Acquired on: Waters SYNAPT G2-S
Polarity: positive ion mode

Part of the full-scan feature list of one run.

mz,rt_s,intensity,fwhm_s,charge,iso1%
237.124,119,3.6e3,16,-,-
152.108,119,2.7e3,25,-,-
188.071,122,7.6e5,16,-,-
146.061,122,3.3e5,16,-,-
144.081,122,1.0e5,17,-,-
118.066,122,9.2e4,16,-,-
205.097,122,7.4e4,16,-,-
151.039,122,4.2e4,25,-,-
170.061,122,4.0e4,21,-,-
132.103,122,2.8e4,16,-,-
385.147,122,2.5e4,29,1,21
143.073,122,2.3e4,32,-,-
344.207,122,2.2e4,16,-,-
399.126,122,2.1e4,24,-,-
304.176,122,1.9e4,32,-,-
132.081,122,1.7e4,21,-,-
277.118,122,1.5e4,12,-,-
134.061,122,1.5e4,16,-,-
197.093,122,1.2e4,21,-,-
115.055,122,1.1e4,34,-,-
196.061,122,8.6e3,12,-,-
213.124,122,7.9e3,16,-,-
130.066,122,7.7e3,16,-,-
314.160,122,7.6e3,24,-,-
283.129,122,7.2e3,17,-,-
160.076,122,7.2e3,16,-,-
137.060,122,6.0e3,49,-,-
139.040,122,5.8e3,34,-,-
245.099,122,5.5e3,32,-,-
198.113,122,5.3e3,24,-,-
223.058,122,5.1e3,24,-,-
111.045,122,4.6e3,34,-,-
387.162,122,4.3e3,32,-,-
167.070,122,4.0e3,24,-,-
117.071,122,3.8e3,20,-,-
210.113,122,3.7e3,34,-,-
141.056,122,3.5e3,29,-,-
193.086,122,3.3e3,17,-,-
145.064,122,3.1e3,17,-,-
183.113,122,2.9e3,29,-,-
127.052,122,2.6e3,37,-,-
333.116,127,1.4e6,21,-,-
147.045,127,4.5e4,20,-,-
211.058,127,3.7e4,17,-,-
281.113,127,3.3e4,12,-,-
235.108,127,1.7e4,12,-,-
162.056,127,1.6e4,21,-,-
209.129,127,1.1e4,16,-,-
127.040,127,6.7e3,20,-,-
165.055,127,6.3e3,29,-,-
269.150,127,6.2e3,21,-,-
305.155,127,5.4e3,12,-,-
194.081,127,5.4e3,25,-,-
153.055,127,5.0e3,29,-,-
176.071,127,4.7e3,29,-,-
190.087,127,4.7e3,21,-,-
163.039,127,4.6e3,20,-,-
195.065,127,4.4e3,53,-,-
261.124,127,4.4e3,25,-,-
367.100,127,3.9e3,21,-,-
204.067,127,3.9e3,37,-,-
222.076,127,3.2e3,37,-,-
199.096,127,3.0e3,66,-,-
252.123,127,3.0e3,25,-,-
251.140,127,2.9e3,61,-,-
125.060,127,2.7e3,32,-,-
197.129,131,4.0e4,17,-,-
317.120,131,2.3e4,17,-,-
166.087,131,1.8e4,13,-,-
193.050,131,7.7e3,17,-,-
272.093,131,7.4e3,29,-,-
154.087,131,6.4e3,29,-,-
239.090,131,5.8e3,17,-,-
327.142,131,5.5e3,12,-,-
237.074,131,4.7e3,54,-,-
357.116,131,4.3e3,32,-,-
252.086,131,4.0e3,41,-,-
403.157,131,3.6e3,17,-,-
278.103,131,3.5e3,17,-,-
425.141,131,2.9e3,54,-,-
240.088,131,2.8e3,17,-,-
383.095,131,2.5e3,41,-,-
381.116,136,1.8e4,17,1,19
393.079,136,1.6e4,22,-,-
133.086,136,1.1e4,22,-,-
383.131,136,9.7e3,29,-,-
177.113,136,7.8e3,13,-,-
119.050,136,7.6e3,29,-,-
199.022,136,7.3e3,54,-,-
179.071,136,6.6e3,25,-,-
429.209,136,6.2e3,17,-,-
263.139,136,5.6e3,25,-,-
225.124,136,4.8e3,41,-,-
289.124,136,3.9e3,29,-,-
325.127,136,3.9e3,32,-,-
244.059,136,3.7e3,32,-,-
192.066,136,3.3e3,37,-,-
409.112,136,3.1e3,29,-,-
207.101,136,3.0e3,25,-,-
235.059,136,3.0e3,29,-,-
